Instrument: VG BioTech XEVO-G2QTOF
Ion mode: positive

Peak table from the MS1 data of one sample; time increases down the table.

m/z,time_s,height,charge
581.201,265,6.4e2,-
469.146,265,5.2e2,-
251.131,265,3.3e2,-
448.205,265,3.0e2,-
649.228,265,5.9e2,-
479.115,265,8.0e2,-
448.224,265,3.0e2,-
450.110,265,2.9e2,-
251.128,265,4.6e2,-
130.966,265,4.5e2,-
650.206,266,4.7e2,-
375.234,266,3.9e2,-
469.153,266,3.8e2,-
744.938,266,3.1e2,-
745.134,266,3.4e2,-
409.165,266,6.3e2,-
210.158,266,4.7e2,-
416.264,266,4.3e2,-
186.954,266,3.1e2,-
141.092,266,4.2e2,-
650.230,266,3.4e2,-
163.148,266,3.2e2,-
233.116,266,2.9e2,-
110.019,267,3.6e2,-
287.056,267,3.3e2,-
583.216,267,2.9e2,-
610.169,267,5.4e2,1
604.243,267,2.9e2,1
169.979,267,3.4e2,-
583.232,268,3.0e2,-
583.220,268,5.2e2,-
128.951,268,3.6e2,-
610.180,269,3.9e2,1
141.090,269,3.0e2,-
271.069,269,3.5e2,-
835.275,269,4.6e2,1
130.966,269,3.6e2,-
834.297,269,5.2e2,-
609.157,270,6.6e2,-
158.005,270,5.4e2,-
